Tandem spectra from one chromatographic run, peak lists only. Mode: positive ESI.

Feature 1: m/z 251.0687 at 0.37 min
102.0518 59
120.0835 56
127.0295 72
136.0615 190
138.0546 70
140.0151 126
142.0469 100
144.0597 83
167.0014 56
170.0481 94
172.0501 76
186.0258 123
188.0541 64
195.0635 63
204.0690 60
206.1118 70
235.0794 63
251.0685 999

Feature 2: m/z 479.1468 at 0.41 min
119.0483 22
127.0343 25
136.0624 41
145.0505 27
147.0453 54
166.0872 34
177.0522 24
203.0533 93
210.0376 38
236.0565 20
251.0684 999
252.0725 160
269.0788 179
270.0833 25
289.0906 402
290.0938 94

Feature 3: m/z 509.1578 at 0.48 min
127.0370 66
136.0609 312
145.0509 62
163.0624 53
177.0572 185
229.0854 77
245.1203 141
246.1228 55
251.0679 545
252.0726 76
265.0843 151
268.1045 217
269.0801 75
281.0798 999
282.0819 150
289.0902 210
299.0874 189
300.0900 65

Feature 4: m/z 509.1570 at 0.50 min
136.0611 369
166.0849 60
177.0561 138
183.0633 74
183.0983 51
203.0535 73
229.0848 84
230.0859 66
245.1178 123
251.0667 380
252.0746 95
265.0831 193
268.1011 326
269.0816 93
281.0784 999
282.0814 182
289.0864 138
299.0888 209

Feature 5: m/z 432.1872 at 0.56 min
85.0292 23
86.0989 27
120.0808 565
121.0815 29
145.0523 35
146.0558 30
166.0865 999
167.0891 103
189.1269 24
203.1384 23
430.1555 29

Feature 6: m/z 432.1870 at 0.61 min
85.0286 34
86.0972 48
97.0283 23
99.0452 21
120.0811 591
121.0850 102
143.0342 34
145.0508 55
147.0430 20
149.0598 21
163.0619 21
166.0528 35
166.0858 999
167.0897 126
202.0736 22
203.1389 22
234.1051 22
289.0936 35

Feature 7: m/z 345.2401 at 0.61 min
81.0317 589
116.0698 363
121.0288 396
125.0562 360
133.0581 257
143.0719 179
143.1139 159
145.0285 193
145.0498 159
183.0644 181
183.1096 170
227.0697 181
229.0817 229
243.1734 999
244.1728 251
267.0785 184
327.1551 299
345.2410 246

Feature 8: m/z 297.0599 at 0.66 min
89.0594 70
99.0429 68
105.0337 999
106.0366 149
120.0823 204
123.0440 113
133.0534 44
145.0687 53
147.0422 60
174.0639 41
189.0549 41
231.1038 50
241.0837 64
254.1049 46
262.0642 62
265.0469 56
273.0832 76
274.0809 48

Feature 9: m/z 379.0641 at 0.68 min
147.0428 163
151.0344 65
160.0760 391
161.0817 72
189.1211 68
199.0588 78
202.1086 146
215.0205 97
229.0846 113
233.0279 592
234.9866 91
257.0786 227
283.0958 83
313.1441 255
314.1457 145
322.1258 253
365.0632 79
379.0692 999

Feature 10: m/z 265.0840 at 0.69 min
113.0236 104
121.0290 186
122.0696 159
129.8927 122
136.0769 221
145.0545 174
161.0480 134
177.0670 107
186.1264 92
187.0426 102
200.0714 127
216.1311 94
218.0751 112
222.0711 117
246.0724 94
247.0813 99
249.0429 97
265.0847 999

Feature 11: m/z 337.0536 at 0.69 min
85.0270 75
88.0382 62
105.0327 84
119.0850 69
120.0811 57
121.0864 77
128.1203 54
131.0137 74
147.0286 54
147.0446 94
156.0139 58
185.0583 56
185.9691 53
202.0692 51
272.0900 52
320.0390 61
335.0739 59
337.0547 999

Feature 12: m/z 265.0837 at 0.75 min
82.0308 151
107.0497 144
120.0835 453
129.9755 133
136.0748 345
137.0596 119
154.0938 147
155.1139 133
158.0352 129
171.1028 140
200.0712 388
213.0560 129
214.1222 122
220.0672 180
231.1300 172
243.0576 122
255.0207 133
265.0816 999

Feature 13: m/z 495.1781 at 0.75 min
105.0334 55
120.0803 176
121.0822 88
147.0455 37
166.0874 154
167.0894 72
251.0684 466
252.0696 43
253.0806 51
259.0988 36
265.0848 999
266.0850 183
267.0991 423
268.1033 80
269.0770 53
285.1106 61
297.1136 47
327.1599 187

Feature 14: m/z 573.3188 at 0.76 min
81.0320 298
125.0567 148
143.1212 96
163.1459 99
184.0572 82
211.0750 85
229.0806 114
243.1726 313
250.1008 85
251.0696 115
317.1787 78
327.1590 368
328.1633 156
337.0561 83
345.2393 999
346.2450 297
347.2438 83
349.1407 774

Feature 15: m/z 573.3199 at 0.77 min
81.0294 236
121.0905 83
125.0572 327
160.9948 83
166.0864 121
177.0557 104
183.1023 87
229.0881 299
243.1730 574
259.0978 119
271.0949 174
327.1613 474
328.1670 149
345.2396 999
346.2487 362
349.1428 888
379.0716 147
571.1335 83

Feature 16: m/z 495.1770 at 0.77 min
120.0812 131
166.0857 266
167.0900 48
169.0479 44
229.0866 60
251.0695 331
252.0765 39
265.0839 999
266.0872 125
267.0392 53
267.0987 372
268.1062 55
269.0782 79
285.1101 87
327.1610 219
328.1632 103
449.1677 39
495.1718 40

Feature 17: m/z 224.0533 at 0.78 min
84.0792 195
85.0271 250
120.0817 498
121.0338 214
145.0596 145
149.0254 155
149.0681 171
152.0707 142
159.1155 152
165.0511 231
177.0471 158
180.0288 155
180.0614 639
195.0533 155
206.1204 171
209.1007 191
218.0647 214
224.0508 999

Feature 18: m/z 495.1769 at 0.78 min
120.0816 163
147.0430 57
156.0632 40
166.0859 161
225.0602 52
251.0670 379
252.0658 61
265.0843 999
266.0856 80
267.0431 44
267.1002 440
268.1008 45
269.0775 57
278.1196 42
285.1089 40
327.1641 135
328.1633 83
493.2315 45

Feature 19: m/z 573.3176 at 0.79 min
81.0311 165
121.0290 122
125.0560 145
179.0059 63
229.0497 58
229.0817 189
230.0941 83
243.0559 58
243.1758 358
259.1035 97
294.9933 64
297.0120 63
327.1602 393
345.2406 999
346.2408 151
349.1445 399
350.1413 149
366.0986 64

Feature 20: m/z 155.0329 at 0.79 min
78.9951 46
80.9915 70
93.0311 68
96.0277 70
97.0705 85
97.9696 66
106.9900 70
112.1121 89
113.9638 66
114.0645 56
128.0164 66
129.0691 95
131.0538 79
137.0237 999
137.1008 68
138.0261 101
155.0343 300

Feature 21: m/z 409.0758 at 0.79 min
105.0336 74
120.0790 564
145.0268 67
150.0883 104
158.9724 85
166.0861 999
167.0912 95
177.0541 77
177.1252 65
199.0366 135
200.0387 74
233.0261 142
243.1014 231
247.0352 79
333.0572 87
407.0985 69
407.1508 307
409.0730 440

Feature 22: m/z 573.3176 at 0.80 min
81.0316 210
125.0562 453
147.0431 131
201.0046 107
203.1389 77
229.0885 183
243.1722 376
244.1741 124
259.1003 128
260.1001 90
272.0994 84
327.1636 304
345.2412 999
346.2466 255
347.2444 72
349.1424 879
477.0689 71
571.1266 78

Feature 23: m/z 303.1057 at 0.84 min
169.0919 121
172.0722 116
173.0987 145
187.0721 119
200.1349 168
202.1516 121
229.0893 318
229.1258 132
230.0807 145
231.1451 119
243.1028 165
245.1175 320
262.0712 147
281.0786 204
288.0598 126
290.0800 194
301.1362 139
303.1081 999

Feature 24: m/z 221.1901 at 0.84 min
90.0535 357
95.0830 213
105.0696 256
119.0862 295
121.1007 160
124.0749 252
128.1125 157
133.0997 328
134.0962 141
162.1419 160
175.1465 154
180.1178 180
199.0319 141
202.1109 187
203.1777 164
204.1841 141
219.0908 177
221.1908 999

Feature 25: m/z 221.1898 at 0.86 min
90.0561 999
98.0216 391
101.9665 296
105.0671 288
120.0851 360
123.1231 304
135.1208 567
145.0503 479
147.1106 583
152.9531 384
163.1464 456
175.0408 328
183.0877 407
202.1078 535
203.1773 743
204.1817 288
205.1246 328
206.0397 456

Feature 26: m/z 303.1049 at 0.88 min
81.0674 197
85.0267 197
120.0793 189
164.0563 206
175.0787 236
202.2299 210
207.0468 232
214.0546 244
240.0983 210
243.1024 377
243.1722 236
245.1206 197
259.0986 476
281.0818 236
286.1615 219
288.2050 236
290.0776 261
303.1036 999

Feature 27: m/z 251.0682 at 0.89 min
101.0253 37
102.9683 23
136.0672 51
162.0530 32
166.0865 26
178.0800 31
190.0497 33
190.0692 24
194.0885 28
204.1469 29
206.0205 24
213.0842 34
217.1671 26
229.0845 28
232.0971 33
232.1235 24
234.0171 24
251.0690 999

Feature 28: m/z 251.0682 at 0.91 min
83.0855 36
97.0633 26
101.0081 30
102.0257 27
104.0430 33
128.9813 27
136.0613 64
159.0654 28
162.0258 23
169.0766 27
191.0392 24
193.0835 24
206.1205 32
229.0539 25
230.0720 30
232.0616 27
244.1419 26
251.0680 999

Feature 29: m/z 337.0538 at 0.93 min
105.0337 41
137.0601 29
147.0455 109
148.0606 27
151.0377 42
159.1185 28
187.0259 27
193.9842 31
213.0898 57
216.0661 36
229.0052 28
232.1165 27
249.9939 31
260.9967 24
318.0645 25
319.0446 56
319.0755 31
337.0550 999

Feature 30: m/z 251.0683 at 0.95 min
109.0279 16
110.9791 16
133.0632 16
136.0610 29
160.0600 17
163.0738 17
165.0909 19
188.0017 16
190.0444 27
195.0002 18
203.0381 18
208.9998 17
218.0491 16
232.0287 18
235.0725 18
238.0509 27
248.9905 16
251.0695 999

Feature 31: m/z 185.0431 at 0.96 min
76.9307 99
86.0963 182
95.0463 108
97.9738 99
114.9532 96
122.0572 108
134.0211 117
141.0668 148
145.9362 105
146.9835 92
151.0520 105
152.0153 99
152.0618 213
161.0379 327
170.0408 429
174.0674 114
179.0473 111
185.0423 999

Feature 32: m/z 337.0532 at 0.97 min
105.0328 32
107.0884 22
109.0634 35
119.0509 25
146.0979 21
147.0435 155
174.0215 65
176.0736 59
192.0495 25
229.0875 51
231.0085 22
246.0813 22
261.0360 22
300.0823 24
301.0349 25
319.0428 47
322.0873 29
337.0537 999

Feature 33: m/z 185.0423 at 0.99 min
86.0905 91
98.9694 53
102.0917 68
114.9634 75
124.0380 88
127.9776 55
135.0776 81
143.0257 113
143.9715 65
156.0876 68
157.0612 63
159.0338 70
161.9715 91
168.0658 108
179.0303 75
180.9894 101
182.0510 81
185.0410 999

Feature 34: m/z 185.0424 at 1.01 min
97.9702 80
115.9568 114
116.0707 99
138.1008 78
139.9597 67
142.9586 96
143.0477 73
145.9304 127
150.0532 96
153.0039 86
155.0820 122
158.0721 99
160.9706 280
161.9525 73
167.0829 104
170.0457 109
176.0344 114
185.0429 999

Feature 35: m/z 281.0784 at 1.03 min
86.0970 82
95.0517 92
105.0312 139
110.0738 82
136.0744 180
150.0777 117
175.1318 94
179.0334 102
200.0676 94
203.1803 84
209.0896 119
218.0743 129
223.0344 100
245.0603 92
259.0930 94
264.0893 106
266.1025 190
281.0797 999

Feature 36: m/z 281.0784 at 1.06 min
91.0553 645
139.0384 645
148.0693 999
150.0771 742
151.0991 822
162.0411 693
169.0730 677
175.0885 725
179.0735 806
194.1096 790
197.1293 854
208.1349 999
259.0703 677
262.0610 693
262.0833 854
262.1091 838
264.1192 886
279.1054 806

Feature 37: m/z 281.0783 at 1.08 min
85.0307 211
91.0529 216
114.0525 166
133.0159 142
136.0738 308
147.0437 180
162.0473 164
163.0385 155
170.0677 125
170.0942 136
182.0819 153
185.0219 136
200.0715 153
214.7830 147
238.0614 144
264.0870 161
265.1198 142
281.0787 999

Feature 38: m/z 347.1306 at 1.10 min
81.0310 110
81.0697 65
86.0964 116
91.0550 104
105.0362 66
107.0851 77
122.0266 100
131.0875 100
135.0425 156
145.1003 97
175.1179 101
185.1659 68
191.1066 88
195.0719 75
225.0761 121
243.1705 140
345.1272 69
347.1327 999

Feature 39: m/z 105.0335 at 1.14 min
77.0361 144
105.0333 999

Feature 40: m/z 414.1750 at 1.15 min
85.0288 47
105.0340 63
119.0481 48
137.0587 92
147.0415 50
162.0904 76
163.0574 40
166.0839 45
166.1253 47
203.0707 43
206.1134 48
221.0404 42
229.0841 38
252.1232 999
253.1261 74
259.0596 37
281.0952 64
414.1810 492

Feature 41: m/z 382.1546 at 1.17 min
90.0550 78
114.0911 57
136.0631 50
162.0784 44
184.0970 62
188.0565 46
192.0506 42
202.0860 583
203.0889 71
220.0988 999
221.1025 135
221.1219 72
252.0718 340
294.1541 90
313.1454 60
362.2551 45
380.1919 112
382.1491 636

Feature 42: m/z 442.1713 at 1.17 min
116.0686 27
146.0606 32
148.0789 22
160.0773 32
188.0700 124
197.1312 22
205.0997 62
220.0607 150
221.0658 95
234.0766 22
235.0842 89
236.0910 114
274.0671 27
280.1185 999
281.1253 115
398.1505 25
440.1843 30
442.1708 396

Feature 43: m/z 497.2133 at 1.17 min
85.0270 45
127.0374 45
128.0491 45
146.0600 564
147.0478 41
147.0648 70
188.0704 49
190.0488 68
205.0979 61
234.1130 35
251.0759 37
259.0983 48
267.1064 38
290.1584 34
308.1696 200
494.2008 48
495.1530 44
497.2143 999

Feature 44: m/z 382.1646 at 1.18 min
90.0547 66
162.0761 65
184.0963 39
188.0573 76
192.0517 33
202.0872 106
202.1057 113
203.0867 27
220.0647 45
220.1181 999
221.1228 71
234.0585 25
252.0732 303
313.1447 67
362.2538 68
380.0667 30
380.1349 25
380.1902 54

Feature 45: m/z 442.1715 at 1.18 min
121.0645 75
146.0591 51
160.0770 33
175.0630 41
188.0708 155
203.0571 32
205.0366 37
205.0966 60
218.0806 44
220.0609 155
221.0662 57
234.0745 42
235.0846 118
236.0899 67
280.1188 999
281.1217 163
440.1740 42
442.1719 539

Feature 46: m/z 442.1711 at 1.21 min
85.0289 48
118.0640 39
121.0644 83
127.0365 38
146.0611 49
152.1046 41
160.0751 60
188.0717 88
205.0990 114
220.0608 167
221.0683 73
235.0829 107
236.0918 85
280.1186 999
281.1230 116
426.1859 63
440.1738 58
442.1721 476

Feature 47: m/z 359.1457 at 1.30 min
86.0966 32
119.0502 125
140.0473 48
147.0446 999
148.0492 121
155.0710 36
197.0897 27
199.0592 82
359.1449 128

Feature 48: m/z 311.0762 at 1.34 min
85.0257 55
91.0537 999
92.0572 136
93.0667 47
105.0343 202
119.0457 65
137.0610 80
144.0375 44
147.0430 108
151.0855 41
159.1160 98
181.0434 63
185.0954 52
234.1117 196
265.0674 56
293.1667 43
309.1497 57
311.0797 111

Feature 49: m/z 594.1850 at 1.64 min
121.0647 23
147.0441 46
175.0392 264
176.0427 28
193.0488 24
207.0655 999
208.0698 91
223.0595 21
227.0764 23
252.0870 29
327.1204 26
349.1408 27
351.1070 32
369.1181 193
370.1277 21
490.1405 39
591.2485 45
594.1805 46

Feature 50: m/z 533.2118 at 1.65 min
106.0654 25
121.0646 106
135.0427 31
152.1071 64
190.0256 28
192.0654 39
208.0376 73
223.0603 999
224.0642 125
259.0967 23
533.2129 352

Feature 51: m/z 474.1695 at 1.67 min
85.0260 72
127.0321 445
131.1065 177
145.0492 73
151.0396 67
155.0703 269
163.0605 64
175.0404 71
186.1068 306
187.0410 79
207.0659 132
229.0849 594
230.0951 999
245.1156 125
315.1448 75
430.1833 136
472.2174 708
474.1700 121

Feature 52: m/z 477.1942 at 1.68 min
121.0644 39
127.0348 72
134.0429 29
155.0709 378
167.0732 27
179.0699 39
181.0502 99
193.0843 29
229.0857 178
230.0899 56
251.0682 303
252.0787 30
269.0798 92
315.1401 32
430.1726 44
431.1830 43
474.1707 27
477.1948 999

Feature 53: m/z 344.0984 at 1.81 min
81.0331 20
86.0956 21
106.0687 26
134.0600 999
135.0630 150
175.0773 25
181.0491 87
181.0863 62
243.1771 36
279.1225 38
300.0835 22

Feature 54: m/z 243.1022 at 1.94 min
115.0542 57
128.0612 55
131.0493 305
159.0445 204
171.0404 55
173.0598 84
174.0591 76
175.0401 138
187.0394 136
189.0556 812
190.0583 73
201.0556 215
202.0572 62
203.0723 95
212.0828 85
213.0558 98
229.0856 66
243.1032 999

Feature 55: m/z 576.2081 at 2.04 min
175.0386 55
175.0620 93
177.0533 49
189.0800 65
190.0864 194
191.0886 42
207.0660 166
216.0997 46
217.1212 33
219.0658 27
234.1126 999
235.1159 167
265.0716 38
345.2428 44
349.1458 65
396.1623 49
573.2654 28
576.2093 564

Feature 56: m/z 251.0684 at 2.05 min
82.0423 77
105.0700 98
118.0762 60
133.0371 63
136.0249 75
143.0835 101
145.1024 88
175.0772 65
187.1496 75
189.0331 68
195.0612 112
199.1457 68
205.0866 83
217.1217 171
229.0823 72
233.1258 98
249.0519 75
251.0706 999

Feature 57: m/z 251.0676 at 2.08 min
105.0695 150
108.0546 140
131.0827 203
144.0568 197
163.0758 285
173.0937 192
177.0077 216
183.0795 200
187.1582 137
189.0626 140
193.0843 167
206.0461 156
206.0794 159
222.1610 156
233.1164 167
234.1168 170
235.1341 197
251.0709 999

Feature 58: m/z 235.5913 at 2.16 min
126.0233 370
127.0312 256
134.0598 192
155.0845 575
170.0722 197
178.0879 211
183.0819 558
185.0983 746
186.1044 802
201.1694 206
203.0688 253
211.0759 999
217.1210 333
224.0943 261
227.0727 283
228.0821 245
229.0917 485
230.0952 278

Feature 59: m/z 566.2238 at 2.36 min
105.0333 437
145.0291 84
147.0437 92
175.0402 89
177.0551 207
178.0576 62
194.1184 437
195.1209 275
203.0702 119
207.0656 269
224.1078 999
225.1115 160
242.1189 583
243.1207 57
245.0797 53
366.1004 120
563.2351 481
564.2346 226

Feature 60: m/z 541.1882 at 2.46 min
175.0592 27
177.0541 28
189.0779 22
190.0857 57
191.0901 16
207.0658 17
216.0748 27
216.1000 35
234.1113 347
235.1160 80
245.0609 15
281.0793 21
347.0973 103
348.1006 18
379.1351 16
396.1660 23
538.2728 18
541.1887 999

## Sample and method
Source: Citrus sinensis
Acquired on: maXis 4G
Preparation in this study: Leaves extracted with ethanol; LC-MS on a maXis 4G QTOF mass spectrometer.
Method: maXis 4G LC-MS
Material: leaf
Extract: ethanol
Study: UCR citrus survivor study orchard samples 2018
